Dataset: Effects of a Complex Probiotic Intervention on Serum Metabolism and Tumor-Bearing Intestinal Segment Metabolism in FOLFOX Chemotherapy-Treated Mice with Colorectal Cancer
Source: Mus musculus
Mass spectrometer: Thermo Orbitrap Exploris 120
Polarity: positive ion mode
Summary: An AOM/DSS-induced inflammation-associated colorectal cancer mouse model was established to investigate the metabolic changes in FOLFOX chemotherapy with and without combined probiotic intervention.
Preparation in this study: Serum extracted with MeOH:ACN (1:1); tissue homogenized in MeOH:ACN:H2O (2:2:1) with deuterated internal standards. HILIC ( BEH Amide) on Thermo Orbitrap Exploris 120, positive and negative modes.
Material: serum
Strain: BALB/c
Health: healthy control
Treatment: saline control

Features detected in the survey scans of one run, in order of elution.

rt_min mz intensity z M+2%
4.37 156.068 1.4e5 - -
4.37 369.225 5.9e4 - -
4.38 198.135 1.7e5 - -
4.38 269.115 8.9e4 - -
4.39 537.223 6.1e4 - -
4.41 128.954 8.1e4 - -
4.42 404.175 4.4e5 1 -
4.42 158.104 9.0e4 - -
4.43 255.134 3.4e5 1 -
4.45 712.832 1.2e5 2 -
4.45 239.139 9.6e4 - -
4.45 332.193 9.0e4 - -
4.45 107.967 5.8e4 - -
4.46 337.172 2.8e6 1 2
4.46 225.124 7.6e5 1 -
4.46 156.069 1.5e5 - -
4.46 662.308 1.2e5 2 -
4.46 172.923 6.1e4 - -
4.48 295.150 2.1e5 - -
4.48 239.187 6.1e4 - -
4.52 110.071 1.5e6 - -
4.52 171.096 2.4e5 - -
4.52 783.335 1.4e5 - -
4.52 124.087 1.4e5 - -
4.53 791.847 8.4e4 - -
4.53 278.135 7.5e4 - -
4.53 82.053 5.9e4 - -
4.53 187.144 5.9e4 - -
4.54 233.150 4.9e5 - -
4.54 790.883 6.2e4 - -
4.54 144.928 5.6e4 - -
4.56 820.869 1.8e6 2 -
4.56 861.386 2.2e5 2 -
4.56 318.130 1.8e5 - -
4.56 178.059 1.3e5 - -
4.56 839.847 8.6e4 2 -
4.56 219.134 8.0e4 - -
4.56 263.160 7.2e4 - -
4.57 770.345 3.1e5 2 -
4.57 831.860 3.0e5 2 -
4.57 842.850 8.3e4 2 -
4.57 781.336 6.9e4 - -
4.58 158.165 7.4e4 - -
4.58 1091.790 5.8e4 - -
4.59 606.943 2.9e5 3 -
4.59 1093.294 2.3e5 - -
4.59 599.615 2.2e5 3 -
4.59 375.099 1.5e5 - -
4.59 1091.043 1.3e5 - -
4.59 973.928 1.1e5 - -
4.59 909.911 1.1e5 2 -
4.59 1095.915 1.1e5 - -
4.59 386.124 1.0e5 - -
4.59 402.098 8.0e4 - -
4.59 446.136 6.2e4 - -
4.59 318.203 5.9e4 - -
4.59 241.118 5.6e4 - -
4.61 898.920 9.3e5 2 -
4.61 359.125 2.2e5 - -
4.61 848.396 2.2e5 2 -
4.61 291.155 2.0e5 - -
4.61 1093.541 1.7e5 - -
4.61 205.118 1.7e5 - -
4.61 1093.666 1.7e5 - -
4.61 247.165 9.0e4 - -
4.61 430.162 8.8e4 - -
4.61 297.023 6.9e4 - -
4.62 304.162 9.8e5 1 -
4.62 982.739 4.1e5 2 -
4.62 281.049 2.4e5 - -
4.62 982.488 2.3e5 2 -
4.62 977.494 1.8e5 - -
4.62 977.244 1.5e5 2 -
4.62 988.235 1.4e5 - -
4.62 971.818 1.2e5 - -
4.62 988.485 1.2e5 - -
4.62 1094.165 9.4e4 2 -
4.62 266.173 9.3e4 - -
4.62 790.989 8.9e4 - -
4.62 1095.293 8.8e4 2 -
4.62 885.896 6.9e4 - -
4.62 288.088 6.8e4 - -
4.62 791.385 6.8e4 - -
4.62 1098.663 6.0e4 - -
4.63 184.073 2.2e6 1 -
4.63 262.051 2.6e5 - -
4.63 293.171 2.6e5 1 -
4.63 156.084 1.9e5 - -
4.63 217.155 1.8e5 - -
4.63 884.388 1.2e5 1 -
4.63 239.002 1.1e5 - -
4.63 241.031 1.1e5 - -
4.63 1096.164 1.0e5 - -
4.63 206.055 9.5e4 - -
4.63 1097.789 6.4e4 2 -
4.63 1096.413 6.2e4 - -
4.65 1093.791 1.4e5 - -
4.65 275.160 1.1e5 - -
4.65 973.265 8.7e4 - -
4.65 1094.917 7.0e4 2 -
